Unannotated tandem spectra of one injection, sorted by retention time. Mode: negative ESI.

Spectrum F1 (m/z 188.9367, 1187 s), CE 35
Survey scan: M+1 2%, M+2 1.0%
- small (up to 15%): 59.983,114.963,162.958
- large (over 50%): 56.994,188.937

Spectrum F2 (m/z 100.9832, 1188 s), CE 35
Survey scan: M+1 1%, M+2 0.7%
- medium (15 to 50%): 60.991
- large (over 50%): 56.994

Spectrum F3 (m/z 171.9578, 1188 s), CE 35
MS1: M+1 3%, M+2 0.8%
- small (up to 15%): 52.777,68.426,77.193,89.476,96.024,162.394
- large (over 50%): 65.994

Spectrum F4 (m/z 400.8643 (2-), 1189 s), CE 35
- small (up to 15%): 162.957,295.904,356.901
- medium (15 to 50%): 206.947
- large (over 50%): 188.937,294.901,312.912,400.864

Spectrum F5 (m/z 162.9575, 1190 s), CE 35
- small (up to 15%): 162.958
- medium (15 to 50%): 122.965
- large (over 50%): 56.994,140.976

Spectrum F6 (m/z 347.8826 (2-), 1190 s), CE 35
- small (up to 15%): 162.958,356.901
- medium (15 to 50%): 56.994,294.901
- large (over 50%): 188.937,206.947,312.912,400.865

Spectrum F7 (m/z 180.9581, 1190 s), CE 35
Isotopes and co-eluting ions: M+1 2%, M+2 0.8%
- large (over 50%): 74.994

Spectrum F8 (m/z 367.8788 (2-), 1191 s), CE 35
- small (up to 15%): 347.883,356.902,506.828
- medium (15 to 50%): 228.929,334.894
- large (over 50%): 188.937,206.947,294.901,312.911,400.864

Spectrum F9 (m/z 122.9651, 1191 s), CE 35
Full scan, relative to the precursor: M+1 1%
- small (up to 15%): 114.962,122.965
- medium (15 to 50%): 59.983
- large (over 50%): 56.994

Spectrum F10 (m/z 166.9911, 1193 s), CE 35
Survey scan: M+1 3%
- small (up to 15%): 140.976,166.991
- large (over 50%): 68.994

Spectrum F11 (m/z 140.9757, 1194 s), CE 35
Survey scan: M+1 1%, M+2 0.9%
- small (up to 15%): 57.956,87.925,122.966
- medium (15 to 50%): 60.991
- large (over 50%): 56.994

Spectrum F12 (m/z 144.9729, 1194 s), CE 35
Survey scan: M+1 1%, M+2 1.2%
- small (up to 15%): 60.991,100.983
- large (over 50%): 56.994

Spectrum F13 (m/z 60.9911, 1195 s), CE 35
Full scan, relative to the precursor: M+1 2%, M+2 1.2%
- large (over 50%): 60.991

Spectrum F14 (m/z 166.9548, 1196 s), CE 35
- small (up to 15%): 140.976
- large (over 50%): 68.994

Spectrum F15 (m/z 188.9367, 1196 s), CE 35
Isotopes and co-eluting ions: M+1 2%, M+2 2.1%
- small (up to 15%): 59.983,114.963,162.957
- large (over 50%): 56.994,188.937

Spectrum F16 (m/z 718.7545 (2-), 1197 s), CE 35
- small (up to 15%): 188.937,206.947,294.900,312.911,559.810,613.292,613.792,665.773,824.718
- large (over 50%): 400.864,506.828,612.791,718.755

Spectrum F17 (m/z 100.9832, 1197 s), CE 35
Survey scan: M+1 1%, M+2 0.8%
- medium (15 to 50%): 60.991
- large (over 50%): 56.994

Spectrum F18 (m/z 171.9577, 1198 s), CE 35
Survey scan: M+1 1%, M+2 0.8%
- small (up to 15%): 129.867,171.959
- large (over 50%): 65.994

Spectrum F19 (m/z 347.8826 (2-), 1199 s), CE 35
- small (up to 15%): 59.983,162.957,356.903
- medium (15 to 50%): 56.994,294.901
- large (over 50%): 188.937,206.947,312.912,400.864

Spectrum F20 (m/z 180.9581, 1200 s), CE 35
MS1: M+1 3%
- large (over 50%): 74.994

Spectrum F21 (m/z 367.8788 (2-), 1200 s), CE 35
- small (up to 15%): 56.994,162.958,228.930,347.883,356.902,401.868,506.829
- medium (15 to 50%): 334.893
- large (over 50%): 188.937,206.947,294.901,312.912,400.864

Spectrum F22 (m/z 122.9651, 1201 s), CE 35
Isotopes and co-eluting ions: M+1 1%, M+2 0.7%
- small (up to 15%): 114.963,122.965
- medium (15 to 50%): 59.983
- large (over 50%): 56.994

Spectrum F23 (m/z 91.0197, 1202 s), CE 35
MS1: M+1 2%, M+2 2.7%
- small (up to 15%): 59.965,75.960,75.988
- medium (15 to 50%): 91.020
- large (over 50%): 74.989

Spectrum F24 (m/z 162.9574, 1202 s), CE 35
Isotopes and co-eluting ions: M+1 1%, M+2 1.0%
- small (up to 15%): 162.958
- medium (15 to 50%): 122.965
- large (over 50%): 56.994,140.976

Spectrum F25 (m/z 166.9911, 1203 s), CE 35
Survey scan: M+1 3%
- small (up to 15%): 140.976,166.991
- large (over 50%): 68.994

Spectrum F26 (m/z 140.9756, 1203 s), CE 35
- small (up to 15%): 69.001,70.086
- medium (15 to 50%): 60.991,122.965,140.976
- large (over 50%): 56.994

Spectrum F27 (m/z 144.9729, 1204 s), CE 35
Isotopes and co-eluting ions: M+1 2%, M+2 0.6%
- small (up to 15%): 60.991,100.983
- large (over 50%): 56.994

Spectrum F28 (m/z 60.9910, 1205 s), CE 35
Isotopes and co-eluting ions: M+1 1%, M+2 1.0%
- large (over 50%): 60.991

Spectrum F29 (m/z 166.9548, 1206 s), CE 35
- small (up to 15%): 140.976
- large (over 50%): 68.994

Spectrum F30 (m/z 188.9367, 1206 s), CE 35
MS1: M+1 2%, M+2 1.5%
- small (up to 15%): 59.983,114.962,162.958
- large (over 50%): 56.994,188.937

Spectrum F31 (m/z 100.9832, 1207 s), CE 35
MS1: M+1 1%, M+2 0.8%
- medium (15 to 50%): 60.991
- large (over 50%): 56.994

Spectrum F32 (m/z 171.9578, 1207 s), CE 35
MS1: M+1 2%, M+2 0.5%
- small (up to 15%): 57.069,64.086,150.151
- large (over 50%): 65.994

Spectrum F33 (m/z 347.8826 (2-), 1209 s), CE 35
- small (up to 15%): 162.957,250.936
- medium (15 to 50%): 56.994,294.901,356.900
- large (over 50%): 188.937,206.947,312.911,400.864

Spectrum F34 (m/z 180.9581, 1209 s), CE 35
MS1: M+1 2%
- large (over 50%): 74.994

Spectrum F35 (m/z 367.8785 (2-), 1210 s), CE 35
- small (up to 15%): 56.994,162.958,228.930,250.938,347.883,506.828
- medium (15 to 50%): 334.893,356.901
- large (over 50%): 188.937,206.947,294.901,312.912,400.865

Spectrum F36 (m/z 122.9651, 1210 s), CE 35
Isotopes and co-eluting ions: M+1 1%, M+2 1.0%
- small (up to 15%): 122.965
- medium (15 to 50%): 59.983
- large (over 50%): 56.994

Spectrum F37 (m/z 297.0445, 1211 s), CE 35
- small (up to 15%): 150.007,188.937,190.941,206.947,228.929,265.982,282.994
- medium (15 to 50%): 264.982,281.013
- large (over 50%): 149.007,297.044

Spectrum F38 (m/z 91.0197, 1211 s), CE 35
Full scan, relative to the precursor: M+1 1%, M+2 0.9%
- small (up to 15%): 59.965,75.960
- medium (15 to 50%): 91.020
- large (over 50%): 74.989

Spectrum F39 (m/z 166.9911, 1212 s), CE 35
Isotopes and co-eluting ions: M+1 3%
- small (up to 15%): 166.991
- large (over 50%): 68.994

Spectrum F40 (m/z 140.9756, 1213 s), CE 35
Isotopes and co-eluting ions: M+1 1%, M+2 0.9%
- small (up to 15%): 70.903,96.986,123.065
- medium (15 to 50%): 60.991,122.965,140.976
- large (over 50%): 56.994

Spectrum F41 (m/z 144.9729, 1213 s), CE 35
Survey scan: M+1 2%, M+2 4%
- small (up to 15%): 60.991,100.983
- large (over 50%): 56.994

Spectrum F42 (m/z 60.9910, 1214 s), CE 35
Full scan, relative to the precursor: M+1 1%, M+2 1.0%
- large (over 50%): 60.991

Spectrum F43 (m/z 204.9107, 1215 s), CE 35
- small (up to 15%): 59.983,72.968,114.962
- large (over 50%): 56.994,204.911

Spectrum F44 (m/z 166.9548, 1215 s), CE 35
- large (over 50%): 68.994

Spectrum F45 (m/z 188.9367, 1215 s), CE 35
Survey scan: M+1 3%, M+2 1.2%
- small (up to 15%): 59.983,114.962,162.958
- large (over 50%): 56.994,188.937

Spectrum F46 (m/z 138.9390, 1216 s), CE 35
- small (up to 15%): 72.967
- medium (15 to 50%): 59.983
- large (over 50%): 56.994

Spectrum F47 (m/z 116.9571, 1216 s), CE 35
- medium (15 to 50%): 72.968
- large (over 50%): 60.991

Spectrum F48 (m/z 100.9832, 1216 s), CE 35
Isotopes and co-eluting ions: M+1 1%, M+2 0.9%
- medium (15 to 50%): 60.991
- large (over 50%): 56.994

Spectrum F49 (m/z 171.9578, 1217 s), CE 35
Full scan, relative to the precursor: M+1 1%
- small (up to 15%): 116.037,154.945
- medium (15 to 50%): 90.969,127.074
- large (over 50%): 65.994

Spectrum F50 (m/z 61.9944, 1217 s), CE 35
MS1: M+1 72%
- small (up to 15%): 61.994
- medium (15 to 50%): 61.986
- large (over 50%): 60.991

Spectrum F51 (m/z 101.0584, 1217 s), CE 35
- medium (15 to 50%): 60.991,101.058
- large (over 50%): 56.994

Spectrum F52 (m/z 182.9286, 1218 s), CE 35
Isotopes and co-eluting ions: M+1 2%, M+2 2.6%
- medium (15 to 50%): 56.994,182.928
- large (over 50%): 60.991,138.939,156.950

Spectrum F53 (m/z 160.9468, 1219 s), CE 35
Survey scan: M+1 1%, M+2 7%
- medium (15 to 50%): 116.957
- large (over 50%): 60.991,72.968

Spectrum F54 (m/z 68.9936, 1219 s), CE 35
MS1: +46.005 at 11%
- large (over 50%): 68.994

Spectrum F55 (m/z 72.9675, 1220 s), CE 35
- medium (15 to 50%): 62.421
- large (over 50%): 59.527,72.968

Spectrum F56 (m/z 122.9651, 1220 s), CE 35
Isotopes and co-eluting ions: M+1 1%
- small (up to 15%): 114.963,122.965
- medium (15 to 50%): 59.983
- large (over 50%): 56.994

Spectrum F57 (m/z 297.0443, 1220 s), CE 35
- small (up to 15%): 92.999,150.007,223.025,265.982,282.014,282.992
- medium (15 to 50%): 281.013
- large (over 50%): 149.007,264.982,297.045

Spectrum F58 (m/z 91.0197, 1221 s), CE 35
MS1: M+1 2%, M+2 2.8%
- small (up to 15%): 59.965,75.960
- medium (15 to 50%): 91.020
- large (over 50%): 74.989

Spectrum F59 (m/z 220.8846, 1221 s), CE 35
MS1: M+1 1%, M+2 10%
- small (up to 15%): 114.963
- medium (15 to 50%): 59.983,72.968
- large (over 50%): 56.994,220.885

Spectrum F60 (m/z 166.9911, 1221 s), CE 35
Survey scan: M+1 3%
- small (up to 15%): 166.991
- large (over 50%): 68.994

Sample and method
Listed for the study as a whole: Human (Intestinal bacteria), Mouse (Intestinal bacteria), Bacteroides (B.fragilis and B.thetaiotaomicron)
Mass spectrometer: Thermo Q-Exactive HF
Treatment: 13C-labelled inulin tracer
Method: HILIC-HRMS
Material: microbial cells
Time: 24 h
Title: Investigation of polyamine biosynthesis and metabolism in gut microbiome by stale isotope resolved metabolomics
